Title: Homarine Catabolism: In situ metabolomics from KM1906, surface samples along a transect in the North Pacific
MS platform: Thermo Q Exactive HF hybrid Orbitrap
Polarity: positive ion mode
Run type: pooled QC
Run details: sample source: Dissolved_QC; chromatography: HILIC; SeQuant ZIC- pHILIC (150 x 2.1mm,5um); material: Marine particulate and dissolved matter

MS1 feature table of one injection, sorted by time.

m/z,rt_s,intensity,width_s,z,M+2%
415.212,123,2.3e4,5,-,-
136.062,123,2.2e4,5,-,-
131.086,123,2.0e4,8,-,-
183.056,124,6.2e4,12,-,-
111.045,124,4.7e4,14,-,-
246.207,124,3.7e4,8,-,-
84.081,125,2.3e4,10,-,-
127.039,126,6.8e4,6,-,-
153.102,126,4.3e4,17,-,-
284.979,126,4.2e4,7,-,-
453.344,126,3.8e4,13,-,-
157.084,126,3.5e4,5,-,-
179.118,126,2.9e4,17,-,-
339.088,126,2.7e4,5,-,-
181.134,126,2.2e4,7,-,-
286.012,127,9.6e4,8,-,-
182.139,127,6.4e4,6,-,-
343.296,127,5.4e4,25,-,-
466.983,127,5.2e4,6,-,-
344.208,127,3.9e4,8,-,-
238.086,127,3.4e4,23,-,-
358.234,127,2.8e4,13,-,-
158.072,127,2.5e4,6,-,-
68.050,127,2.0e4,11,-,-
211.144,128,1.0e5,7,-,-
240.181,128,8.0e4,6,-,-
115.089,128,6.9e4,6,-,-
274.213,128,6.5e4,6,-,-
358.202,128,4.4e4,22,-,-
160.133,128,4.0e4,10,-,-
126.128,128,3.8e4,41,-,-
364.073,128,3.0e4,4,-,-
155.070,128,2.5e4,12,-,-
229.073,128,2.5e4,7,-,-
191.164,128,2.2e4,5,-,-
264.066,128,6.4e4,17,-,-
181.076,128,5.7e4,8,-,-
435.090,128,5.6e4,4,-,-
177.112,128,4.2e4,5,-,-
264.115,128,3.7e4,4,-,-
356.990,128,2.7e4,19,-,-
141.102,128,2.7e4,17,-,-
278.197,128,2.5e4,4,-,-
227.307,128,2.5e4,17,-,-
413.052,128,2.4e4,21,-,-
191.082,128,2.2e4,6,-,-
314.148,128,2.1e4,11,-,-
143.118,129,8.9e4,6,-,-
134.060,129,8.1e4,7,-,-
490.058,129,7.4e4,7,-,-
513.134,129,7.2e4,6,-,-
197.097,129,6.5e4,5,-,-
312.230,129,4.8e4,8,-,-
105.045,129,3.9e4,8,-,-
237.987,129,2.7e4,5,-,-
213.148,129,2.4e4,4,-,-
186.185,129,1.9e4,10,-,-
134.090,130,8.2e4,6,-,-
230.175,130,8.0e4,8,-,-
275.233,130,4.6e4,5,-,-
215.139,130,3.0e4,17,-,-
112.087,130,2.7e4,18,-,-
133.106,130,2.7e4,32,-,-
125.080,130,2.7e4,15,-,-
193.002,130,2.2e4,10,-,-
274.274,131,7.1e4,131,-,-
186.055,131,5.6e4,16,-,-
113.079,131,4.5e4,6,-,-
240.123,131,3.0e4,5,-,-
162.055,131,2.7e4,4,-,-
276.217,131,2.5e4,13,-,-
226.084,132,4.1e4,6,-,-
122.060,132,3.7e4,18,-,-
140.071,132,3.6e4,15,-,-
262.144,132,2.6e4,15,-,-
245.223,132,2.3e4,5,-,-
269.959,133,5.3e4,4,-,-
169.102,134,9.6e4,5,-,-
99.045,134,9.4e4,5,-,-
183.102,134,7.7e4,9,-,-
234.170,134,7.0e4,6,-,-
246.170,134,6.7e4,7,-,-
173.117,134,6.3e4,6,-,-
189.114,134,6.1e4,17,-,-
216.102,134,5.5e4,4,-,-
206.045,134,5.4e4,4,-,-
272.234,134,5.2e4,4,-,-
170.060,134,5.1e4,6,-,-
201.112,134,4.8e4,5,-,-
223.109,134,4.7e4,6,-,-
244.155,134,4.5e4,11,-,-
209.129,134,4.1e4,7,-,-
218.139,134,4.0e4,12,-,-
147.081,134,3.1e4,13,-,-
304.176,134,2.5e4,17,-,-
137.071,135,1.0e5,6,-,-
133.086,135,1.0e5,5,-,-
141.091,135,9.2e4,4,-,-
248.071,135,8.5e4,4,-,-
241.155,135,8.3e4,112,-,-
